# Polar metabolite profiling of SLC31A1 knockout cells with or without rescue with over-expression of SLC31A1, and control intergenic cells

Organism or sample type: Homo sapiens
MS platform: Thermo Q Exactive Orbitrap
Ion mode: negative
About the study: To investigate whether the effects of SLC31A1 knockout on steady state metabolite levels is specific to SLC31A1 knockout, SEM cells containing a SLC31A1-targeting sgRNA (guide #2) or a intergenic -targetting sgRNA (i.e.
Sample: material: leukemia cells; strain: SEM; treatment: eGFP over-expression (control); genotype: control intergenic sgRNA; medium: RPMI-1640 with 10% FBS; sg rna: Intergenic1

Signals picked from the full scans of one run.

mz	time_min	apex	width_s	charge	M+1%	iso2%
128.035	9.89	6.4e7	16	1	6	1
96.970	9.89	2.7e7	16	-	-	-
182.059	9.89	2.7e7	14	1	5	1
244.059	9.89	1.8e7	13	1	7	-
130.051	9.89	1.7e7	11	1	5	-
168.043	9.89	9.1e6	13	1	5	-
329.112	9.89	8.1e6	9	1	14	3
218.035	9.89	4.0e6	13	-	-	-
152.060	9.89	3.9e6	13	-	-	-
153.997	9.91	4.6e7	6	-	-	-
132.030	10.02	1.1e7	11	1	5	-
137.041	10.02	4.0e6	11	-	-	-
503.055	10.05	1.1e8	12	1	19	8
153.997	10.05	6.1e7	70	-	-	-
304.061	10.05	2.6e7	12	1	11	-
171.006	10.05	2.3e7	6	-	-	-
506.058	10.05	6.9e6	12	1	15	8
75.009	10.05	4.0e6	13	-	-	-
106.996	10.10	5.3e6	8	-	-	-
270.932	10.13	1.1e7	10	-	-	-
221.030	10.13	5.6e6	11	1	11	-
426.023	10.15	1.3e7	14	1	12	5
494.891	10.20	3.8e6	29	-	-	-
194.906	10.23	1.6e7	19	-	-	-
164.056	10.23	8.3e6	18	1	6	-
272.883	10.23	5.6e6	16	-	-	-
116.929	10.23	4.2e6	37	-	-	-
277.943	10.26	6.5e7	16	1	7	9
606.075	10.31	2.0e7	12	1	20	5
117.019	10.31	7.9e6	13	1	5	-
147.030	10.34	3.2e7	27	-	-	-
87.009	10.45	8.5e6	24	-	-	-
191.020	10.47	3.5e7	21	1	6	1
409.043	10.47	2.1e7	11	1	14	4
209.030	10.47	6.7e6	19	1	8	-
427.054	10.47	6.1e6	10	1	17	-
390.037	10.47	4.5e6	10	-	-	-
391.033	10.49	1.8e7	10	1	13	4
94.981	10.50	3.3e7	13	-	-	-
129.019	10.50	2.9e7	24	1	6	1
75.009	10.50	1.2e7	6	-	-	-
228.944	10.50	8.0e6	14	-	-	-
408.047	10.50	5.6e6	10	-	-	-
290.945	10.50	4.7e6	16	1	11	-
99.009	10.50	4.0e6	22	-	-	-
105.019	10.53	8.0e6	6	-	-	-
111.009	10.53	6.0e6	18	1	6	-
407.028	10.55	4.4e7	12	1	13	2
425.039	10.55	2.1e7	12	1	15	-
406.032	10.55	1.1e7	13	-	-	-
424.042	10.55	5.3e6	11	-	-	-
163.025	10.58	3.7e7	13	1	5	1
145.014	10.58	1.9e7	13	1	6	-
101.024	10.58	1.1e7	14	1	5	-
423.023	10.61	4.7e7	10	1	14	-
207.015	10.61	3.0e7	11	1	7	1
244.939	10.61	1.3e7	12	-	-	-
422.027	10.61	1.2e7	9	-	-	-
306.940	10.61	1.0e7	12	1	12	3
105.019	10.69	2.1e7	10	-	-	-
245.971	10.71	1.9e7	12	1	7	4
377.017	10.77	1.7e7	10	1	12	3
395.027	10.77	1.0e7	12	1	12	3
106.996	10.77	5.6e6	35	1	8	-
376.021	10.77	4.2e6	12	-	-	-
276.929	10.79	1.1e7	22	1	11	2
177.004	10.85	1.5e7	19	1	6	-
96.970	10.85	8.3e6	13	-	-	-
363.002	10.87	2.5e8	11	1	11	3
105.019	10.87	9.1e7	16	1	3	1
362.005	10.87	6.3e7	11	-	-	-
94.981	10.87	2.6e7	5	-	-	-
168.991	10.87	4.5e6	11	-	-	-
319.011	10.89	5.1e7	10	1	10	2
133.014	10.90	7.6e7	11	1	4	1
318.015	10.92	1.3e7	10	-	-	-
349.022	10.92	8.6e6	14	-	-	-
275.022	10.92	4.3e6	8	-	-	-
179.056	10.93	6.5e7	14	1	7	1
291.017	10.93	4.5e6	13	1	6	4
364.057	10.95	5.3e6	9	-	-	-
365.053	10.95	2.2e7	9	1	12	3
527.958	11.06	2.0e7	13	1	23	15
263.475	11.06	1.0e7	11	2	22	-
505.989	11.08	8.6e7	12	1	11	3
426.022	11.09	5.2e6	11	1	12	-
393.012	11.14	8.3e7	18	1	12	4
392.016	11.14	2.1e7	19	-	-	-
377.017	11.14	7.7e6	9	1	13	4
136.033	11.17	8.1e6	6	-	-	-
191.020	11.17	3.9e6	14	1	8	-
565.048	11.19	1.3e7	13	1	19	5
425.027	11.19	1.3e7	16	-	-	-
135.030	11.22	1.9e8	21	1	4	1
207.014	11.22	3.9e7	19	1	8	2
94.981	11.22	2.9e7	26	-	-	-
423.023	11.25	3.6e8	16	1	14	-
422.027	11.25	8.7e7	16	-	-	-
153.997	11.35	4.5e7	11	-	-	-
276.929	11.41	8.5e6	13	-	-	-
303.083	11.43	3.9e6	11	1	12	3
261.949	11.54	2.5e7	16	1	7	8
306.940	11.61	1.2e7	39	1	13	2
335.007	11.62	1.7e7	10	1	10	3
237.025	11.62	8.7e6	16	1	9	2
334.010	11.62	4.4e6	10	-	-	-
118.999	11.65	2.5e7	11	1	3	1
94.981	11.67	2.9e7	11	-	-	-
194.906	11.73	8.2e6	23	-	-	-
272.883	11.75	4.4e6	10	-	-	-
153.997	11.78	5.1e7	8	-	-	-
297.912	11.78	5.1e6	39	1	14	7
252.983	11.81	1.3e7	8	1	3	3
330.960	11.81	7.4e6	7	1	11	7
360.971	11.83	7.8e6	11	1	14	5
313.004	11.83	5.2e6	13	1	6	4
365.017	11.83	9.4e6	8	1	11	-
281.997	11.85	7.5e6	23	-	-	-
282.993	11.86	3.2e7	14	1	4	3
149.009	11.86	1.8e7	11	1	5	-
395.027	11.86	7.1e6	8	1	14	3
87.009	11.86	6.9e6	10	1	4	-
105.019	11.86	4.0e6	13	-	-	-
337.022	11.89	4.0e7	8	1	11	3
88.988	11.89	2.1e7	5	-	-	-
307.011	11.89	1.8e7	13	1	9	2
336.026	11.89	1.0e7	8	-	-	-
306.015	11.89	4.6e6	13	-	-	-
367.033	11.92	2.9e7	8	1	11	3
179.020	11.92	2.0e7	11	1	5	1
165.040	11.92	8.8e6	14	1	5	-
366.036	11.92	7.0e6	9	-	-	-
397.043	11.92	5.9e6	9	1	13	3
209.030	11.92	4.4e6	14	1	7	-
277.001	11.97	2.7e7	9	1	8	2
276.004	11.97	5.8e6	9	-	-	-
233.011	11.97	4.2e6	9	-	-	-
88.988	12.02	1.4e8	11	1	2	1
220.939	12.02	3.3e7	10	1	4	3
298.917	12.02	1.6e7	8	-	-	-
148.955	12.02	7.8e6	10	-	-	-
132.995	12.02	4.2e6	11	-	-	-
282.957	12.05	4.4e6	10	1	4	4
210.972	12.08	1.0e7	15	1	2	4
482.962	12.10	2.4e7	12	1	10	3
288.950	12.10	1.8e7	11	-	-	-
270.939	12.10	7.1e6	12	-	-	-
287.953	12.10	4.1e6	13	-	-	-
504.930	12.12	4.7e6	15	1	28	18
153.997	12.16	5.5e7	6	-	-	-
204.999	12.16	5.3e6	13	1	6	-
96.960	12.21	5.3e6	10	-	-	-
173.009	12.24	6.1e6	13	1	9	-
492.933	12.24	4.9e6	5	1	17	14
235.009	12.24	4.8e6	11	1	10	2
294.993	12.26	7.8e6	13	1	7	3
129.019	12.26	4.6e6	10	1	7	-
191.020	12.32	6.3e7	15	1	6	1
372.971	12.32	1.1e7	13	1	14	5
111.009	12.32	5.1e6	13	1	8	-
153.997	12.40	7.3e7	15	-	-	-
94.981	12.40	3.0e7	24	-	-	-
481.978	12.42	6.6e6	13	1	11	5
123.999	12.51	7.5e6	31	-	-	-
153.997	12.56	8.6e7	10	-	-	-
94.981	12.56	3.1e7	11	-	-	-
194.906	12.59	1.7e7	31	-	-	-
272.883	12.64	9.7e6	30	-	-	-
297.912	12.75	7.7e6	40	-	-	-
106.996	12.78	2.0e7	42	-	-	-
197.987	12.81	1.7e8	41	1	8	4
153.997	12.81	1.3e8	10	1	6	4
123.999	12.83	1.2e7	24	1	7	5
94.981	12.86	3.2e7	10	-	-	-
521.984	13.08	6.0e6	13	1	12	3
116.983	13.16	4.0e7	25	-	-	-
94.981	13.24	3.1e7	18	1	0	-
347.026	13.56	6.1e6	16	1	13	3
94.981	13.59	3.1e7	6	-	-	-
94.981	13.68	3.2e7	10	-	-	-
320.062	13.72	6.6e7	12	1	12	2
302.052	13.72	3.4e7	12	1	12	2
419.988	13.72	5.0e6	10	1	21	4
240.051	13.73	5.6e6	12	1	11	1
140.983	13.89	3.9e6	13	1	6	-
94.981	13.95	3.2e7	13	-	-	-
116.929	14.11	5.0e6	259	-	-	-
173.104	14.13	1.1e7	21	1	7	-
172.958	14.19	4.0e6	255	-	-	-
94.981	14.35	3.3e7	21	-	-	-
194.906	14.68	3.6e7	215	-	-	-
94.981	14.68	3.2e7	11	-	-	-
195.906	14.68	5.7e6	217	1	8	3
273.883	14.68	4.2e6	175	1	7	-
94.981	14.84	3.3e7	11	-	-	-
94.981	15.06	3.1e7	11	-	-	-
272.883	15.08	1.9e7	181	-	-	-
94.981	15.30	3.3e7	23	1	0	-
153.997	15.55	7.2e6	10	-	-	-
410.960	15.63	1.8e7	20	1	16	-
94.981	15.68	3.2e7	13	-	-	-
153.997	15.68	6.5e6	8	-	-	-
153.997	15.79	7.1e6	15	-	-	-
94.981	15.93	3.1e7	11	-	-	-
94.981	16.04	3.0e7	5	-	-	-
153.997	16.17	6.6e6	33	-	-	-
94.981	16.20	3.1e7	13	-	-	-
94.981	16.42	3.0e7	8	-	-	-
94.981	16.58	3.1e7	13	-	-	-
128.035	16.72	5.0e6	67	-	-	-
153.997	16.75	6.3e6	56	-	-	-
94.981	16.77	3.0e7	11	-	-	-
94.981	16.96	2.8e7	7	-	-	-
94.981	17.02	2.9e7	7	-	-	-
94.981	17.27	2.8e7	20	-	-	-
94.981	17.40	2.7e7	13	1	0	-
140.978	17.62	8.7e6	6	-	-	-
166.957	17.62	4.7e6	5	-	-	-
80.012	17.67	8.1e6	11	-	-	-
184.968	17.78	1.1e7	35	1	3	3
96.988	17.78	5.2e6	10	-	-	-
188.939	17.81	4.4e7	32	-	-	-
632.793	17.83	8.3e6	17	1	12	-
145.983	17.83	4.0e6	32	-	-	-
335.900	17.85	4.6e6	25	-	-	-
440.861	17.86	6.0e7	23	1	5	3
294.904	17.86	6.0e7	27	-	-	-
367.882	17.86	3.5e7	21	1	6	-
347.886	17.86	2.8e7	22	-	-	-
506.832	17.86	2.6e7	23	-	-	-
140.978	17.86	1.8e7	27	-	-	-
206.950	17.86	1.3e7	32	-	-	-
80.012	17.86	1.0e7	10	-	-	-
930.690	17.86	9.6e6	21	-	-	-
665.780	17.86	8.3e6	18	-	-	-
738.758	17.86	6.7e6	19	-	-	-
771.744	17.86	5.2e6	19	-	-	-
844.722	17.86	4.0e6	16	-	-	-
758.754	17.86	3.9e6	21	-	-	-
652.790	17.88	5.3e6	21	-	-	-
334.896	17.88	1.3e8	24	-	-	-
312.914	17.88	1.3e7	27	-	-	-
685.776	17.88	8.1e6	17	1	11	-
559.815	17.88	6.6e6	20	1	9	-
122.968	17.91	5.5e7	24	-	-	-
100.986	17.91	3.3e7	37	-	-	-
824.726	17.91	1.9e7	21	-	-	-
718.762	17.91	1.2e7	21	1	12	-
480.853	17.91	1.1e7	21	1	6	4
202.953	17.91	7.4e6	29	-	-	-
162.960	17.94	1.7e8	32	1	1	-
228.932	17.94	1.7e8	28	1	3	2
400.868	17.94	1.3e8	24	1	5	-
268.924	17.94	7.6e7	27	-	-	-
612.797	17.94	3.2e7	21	1	8	-
546.825	17.94	2.7e7	23	-	-	-
166.957	17.94	1.7e7	33	-	-	-
791.740	17.94	4.9e6	17	1	14	-
153.997	17.94	4.6e6	14	-	-	-
80.012	18.02	9.0e6	14	-	-	-
522.807	18.12	4.3e6	9	-	-	-
456.835	18.17	7.5e6	10	1	6	8
350.870	18.18	1.7e7	10	1	4	6
416.842	18.18	1.4e7	10	1	5	6
310.878	18.19	1.8e7	11	1	4	7
244.906	18.20	2.9e7	11	1	2	7
153.997	18.20	5.4e6	18	-	-	-
472.809	18.20	4.0e6	8	1	8	14
432.816	18.22	6.7e6	9	1	6	14
204.913	18.23	2.3e7	14	1	3	7
178.934	18.23	1.7e7	14	1	1	7
366.844	18.23	8.8e6	8	1	3	13
326.852	18.25	1.1e7	11	1	3	13
260.880	18.28	1.5e7	13	-	-	-
382.818	18.28	5.2e6	11	1	4	19
138.941	18.31	1.1e7	16	1	1	-
182.931	18.31	7.3e6	18	1	3	-
220.887	18.34	2.5e7	16	1	2	15
342.826	18.34	7.4e6	11	-	-	-
276.854	18.36	8.9e6	14	1	3	20
358.800	18.38	3.9e6	13	1	4	29
116.960	18.39	1.9e7	19	1	1	7
94.981	18.39	1.3e7	8	-	-	-
236.861	18.39	1.3e7	15	1	2	23
139.976	18.39	1.2e7	21	-	-	-
95.986	18.39	1.0e7	24	-	-	-
160.949	18.39	6.0e6	23	1	3	8
153.997	18.39	5.9e6	13	-	-	-
198.905	18.39	5.3e6	18	-	-	-
94.981	18.64	1.6e7	13	-	-	-
153.997	18.66	5.2e6	18	-	-	-
94.981	18.75	1.8e7	7	-	-	-
94.981	18.88	2.0e7	10	-	-	-
94.981	18.96	2.1e7	15	-	-	-
153.997	19.10	5.3e6	51	-	-	-
94.981	19.29	2.1e7	23	-	-	-
94.981	19.62	2.1e7	20	-	-	-
94.981	19.95	2.0e7	5	-	-	-
